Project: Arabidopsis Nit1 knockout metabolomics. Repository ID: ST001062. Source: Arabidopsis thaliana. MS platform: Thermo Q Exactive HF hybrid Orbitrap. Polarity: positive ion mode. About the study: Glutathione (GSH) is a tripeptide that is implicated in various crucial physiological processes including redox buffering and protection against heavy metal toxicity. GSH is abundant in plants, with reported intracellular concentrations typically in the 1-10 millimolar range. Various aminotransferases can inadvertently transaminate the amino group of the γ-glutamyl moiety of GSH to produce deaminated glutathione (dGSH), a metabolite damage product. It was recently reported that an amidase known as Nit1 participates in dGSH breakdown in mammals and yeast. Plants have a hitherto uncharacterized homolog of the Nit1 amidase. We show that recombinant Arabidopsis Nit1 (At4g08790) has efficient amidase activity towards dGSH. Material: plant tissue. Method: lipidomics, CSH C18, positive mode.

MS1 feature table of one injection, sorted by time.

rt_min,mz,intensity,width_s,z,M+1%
9.27,282.8235,3.8e6,4,2,31
9.27,282.5836,3.5e6,4,2,37
9.27,282.3340,3.5e6,4,-,-
9.27,1179.3262,3.0e6,4,1,117
9.27,282.0840,3.0e6,4,-,-
9.27,1115.2914,2.7e6,4,-,-
9.27,1155.3274,2.6e6,4,1,112
9.27,1129.1707,2.6e6,4,1,103
9.27,1113.2916,2.3e6,4,-,-
9.27,282.8335,2.2e6,4,2,30
9.27,1129.5063,1.4e6,3,1,103
9.27,126.0320,1.3e6,3,-,-
9.27,1198.3943,1.0e6,4,1,80
9.27,125.9241,9.2e5,4,-,-
9.27,225.0432,8.9e5,2,-,-
9.27,829.5652,8.8e5,3,1,70
9.27,1117.2902,8.2e5,4,-,-
9.27,1186.3807,5.4e5,4,-,-
9.28,787.5804,2.1e6,5,1,59
9.28,191.9098,1.8e6,4,-,-
9.28,191.6591,3.2e6,4,2,16
9.28,191.9154,1.4e6,4,-,-
9.28,151.0756,1.3e6,4,-,-
9.29,191.6647,2.1e6,4,2,17
9.30,679.6190,6.0e5,3,-,-
9.30,353.2486,5.0e5,5,-,-
9.30,489.3731,4.7e5,2,-,-
9.31,216.0957,7.9e5,4,-,-
9.32,873.6959,1.8e6,4,1,65
9.32,964.8372,9.0e5,3,1,54
9.32,915.6851,6.9e5,3,1,72
9.32,129.1024,5.4e5,59,-,-
9.33,409.3834,7.8e5,5,1,39
9.33,543.4934,5.3e5,4,-,-
9.33,786.7484,5.0e5,3,-,-
9.36,706.6512,4.1e6,4,1,54
9.36,880.7198,1.5e6,4,-,-
9.36,881.7227,1.4e6,4,1,31
9.36,916.7978,6.7e5,4,-,-
9.36,885.6744,6.1e5,3,1,67
9.38,920.7723,1.7e6,4,1,73
9.38,925.7266,9.2e5,4,-,-
9.38,999.8154,8.4e5,4,-,-
9.38,994.8600,8.2e5,5,-,-
9.38,711.6066,7.4e5,5,-,-
9.39,149.0183,5.0e5,3,-,-
9.40,947.7693,7.2e5,4,1,58
9.40,926.7298,5.7e5,4,-,-
9.40,995.8632,5.6e5,5,-,-
9.40,1000.8177,4.8e5,4,1,41
9.41,131.1626,2.4e6,14,-,-
9.41,942.8135,9.3e5,4,1,67
9.41,317.1153,5.8e5,13,-,-
9.41,413.2667,3.7e6,20,1,24
9.41,324.2173,1.0e6,17,-,-
9.41,279.1454,4.6e5,7,-,-
9.45,644.5987,9.1e5,5,1,47
9.47,187.0578,8.2e5,20,-,-
9.47,1191.3203,5.9e5,4,1,70
9.49,1189.3214,9.4e5,4,1,91
9.49,1188.3213,7.4e5,4,-,-
9.49,160.0759,2.9e6,4,-,-
9.49,999.8152,5.0e5,5,1,63
9.53,687.6815,3.2e6,3,1,56
9.53,727.6739,3.2e6,3,1,54
9.53,191.0707,1.2e6,2,-,-
9.53,167.0341,5.7e5,14,-,-
9.53,1024.8704,5.6e5,3,1,56
9.53,994.8596,5.2e5,5,-,-
9.53,743.6474,4.6e5,3,-,-
9.54,704.7081,1.1e6,3,1,68
9.55,1068.3506,4.9e6,3,1,107
9.55,896.7890,9.0e5,3,1,62
9.55,216.9230,7.2e5,47,-,-
9.55,788.8954,4.6e5,4,-,-
9.57,981.8065,5.7e5,4,1,60
9.57,369.3523,4.9e5,4,1,28
9.58,780.6667,5.9e5,3,1,61
9.58,1016.8448,3.7e6,4,1,70
9.58,1021.7998,1.9e6,4,1,94
9.58,749.6245,5.3e5,3,1,47
9.59,477.4462,5.7e5,3,1,36
9.59,681.5595,4.8e5,7,1,51
9.62,133.5902,1.5e6,5,3,39
9.62,133.7013,1.3e6,4,3,20
9.62,133.5934,4.7e5,5,3,36
9.63,133.8123,1.1e6,4,-,-
9.64,812.6382,5.8e5,4,1,49
9.64,795.6119,5.2e5,3,1,58
9.65,896.6755,4.7e5,4,1,56
9.66,658.6141,5.8e5,4,1,54
9.69,772.6976,1.3e6,4,1,55
9.69,891.6853,5.1e5,4,1,65
9.70,214.1003,1.2e6,12,-,-
9.71,163.1331,1.8e6,45,-,-
9.71,994.8599,1.8e6,6,1,79
9.71,999.8157,1.1e6,7,1,82
9.71,966.8516,6.8e5,4,1,60
9.71,917.7006,6.0e5,5,-,-
9.72,214.0742,6.2e5,31,-,-
